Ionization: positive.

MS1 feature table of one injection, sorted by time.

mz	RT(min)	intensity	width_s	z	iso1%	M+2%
746.676	16.25	1.4e1	4	-	-	-
469.901	16.25	1.1e1	4	-	-	-
443.310	16.26	2.4e1	5	-	-	-
561.477	16.26	2.3e1	3	-	-	-
129.993	16.26	2.2e1	6	-	-	-
103.964	16.26	2.0e1	3	-	-	-
519.441	16.26	1.1e1	5	-	-	-
540.504	16.27	4.4e1	9	1	53	-
621.375	16.27	2.3e1	9	-	-	-
102.095	16.27	2.1e1	17	-	-	-
482.440	16.27	2.0e1	5	-	-	-
638.596	16.28	5.0e1	7	-	-	-
526.491	16.28	4.5e1	5	-	-	-
574.489	16.28	4.1e1	21	-	-	-
692.647	16.28	3.6e1	6	-	-	-
562.489	16.29	5.3e1	9	-	-	-
624.591	16.29	4.9e1	6	-	-	-
664.605	16.29	4.5e1	4	-	-	-
548.482	16.29	4.5e1	8	-	-	-
265.955	16.29	4.1e1	15	-	-	-
560.481	16.29	3.5e1	8	-	-	-
686.608	16.29	2.7e1	7	-	-	-
508.445	16.29	2.6e1	4	-	-	-
679.641	16.29	2.4e1	7	-	-	-
100.017	16.29	9.6e0	7	-	-	-
602.511	16.30	4.9e1	4	-	-	-
678.621	16.30	4.4e1	5	-	-	-
734.675	16.30	2.2e1	8	-	-	-
716.657	16.30	2.1e1	7	-	-	-
658.570	16.30	4.5e1	10	-	-	-
690.625	16.30	3.6e1	4	-	-	-
565.510	16.30	3.6e1	5	-	-	-
496.455	16.30	2.9e1	6	-	-	-
603.527	16.30	2.5e1	5	-	-	-
613.499	16.30	1.9e1	6	-	-	-
544.442	16.30	1.4e1	3	-	-	-
551.487	16.31	3.2e1	4	-	-	-
626.605	16.31	3.1e1	5	-	-	-
518.434	16.31	2.3e1	7	-	-	-
103.960	16.31	2.0e1	4	-	-	-
740.634	16.31	2.0e1	5	-	-	-
655.539	16.31	1.5e1	5	-	-	-
506.434	16.31	1.5e1	4	-	-	-
715.142	16.31	1.3e1	3	-	-	-
595.541	16.32	4.2e1	4	-	-	-
413.252	16.32	3.7e1	4	-	-	-
691.632	16.32	2.8e1	7	-	-	-
140.997	16.32	2.0e1	3	-	-	-
599.475	16.32	2.0e1	8	-	-	-
186.975	16.32	1.7e1	4	-	-	-
585.445	16.32	1.6e1	5	-	-	-
414.243	16.32	1.4e1	4	-	-	-
223.980	16.32	1.1e1	4	-	-	-
621.562	16.33	5.3e1	8	-	-	-
628.532	16.33	4.2e1	9	-	-	-
645.570	16.33	3.6e1	3	-	-	-
597.571	16.33	2.5e1	5	-	-	-
688.606	16.34	4.1e1	7	-	-	-
143.960	16.34	3.6e1	7	-	-	-
523.469	16.34	2.4e1	4	-	-	-
506.434	16.34	1.5e1	4	-	-	-
468.417	16.34	1.3e1	7	-	-	-
497.450	16.34	1.3e1	6	-	-	-
721.495	16.34	1.1e1	5	-	-	-
610.569	16.35	5.3e1	5	-	-	-
723.572	16.35	9.1e0	5	-	-	-
607.249	16.35	4.5e1	4	-	-	-
674.608	16.35	3.9e1	12	-	-	-
567.522	16.35	3.7e1	21	-	-	-
614.505	16.35	3.2e1	7	-	-	-
669.549	16.35	1.8e1	5	-	-	-
596.568	16.36	5.2e1	4	-	-	-
593.530	16.36	4.5e1	10	-	-	-
146.982	16.36	4.0e1	11	-	-	-
522.461	16.36	3.7e1	4	-	-	-
577.499	16.36	3.5e1	5	-	-	-
563.493	16.36	3.4e1	9	-	-	-
560.472	16.36	3.2e1	3	-	-	-
553.516	16.36	2.7e1	3	-	-	-
584.560	16.36	2.5e1	8	-	-	-
549.474	16.36	2.5e1	4	-	-	-
715.620	16.36	1.9e1	2	-	-	-
186.147	16.36	1.4e1	3	-	-	-
464.378	16.36	1.2e1	5	-	-	-
624.600	16.37	4.9e1	3	-	-	-
524.477	16.37	4.6e1	3	-	-	-
619.542	16.37	3.5e1	4	-	-	-
534.460	16.37	3.5e1	17	-	-	-
587.478	16.37	2.6e1	4	-	-	-
646.560	16.38	5.2e1	5	-	-	-
676.618	16.38	4.1e1	5	-	-	-
534.472	16.38	3.1e1	3	-	-	-
170.098	16.38	1.7e1	8	-	-	-
687.600	16.38	1.6e1	6	-	-	-
197.968	16.38	1.1e1	4	-	-	-
925.567	16.38	9.1e0	4	-	-	-
644.558	16.39	5.6e1	9	-	-	-
610.582	16.39	4.9e1	3	-	-	-
112.086	16.39	1.8e1	4	-	-	-
105.957	16.39	1.3e1	5	-	-	-
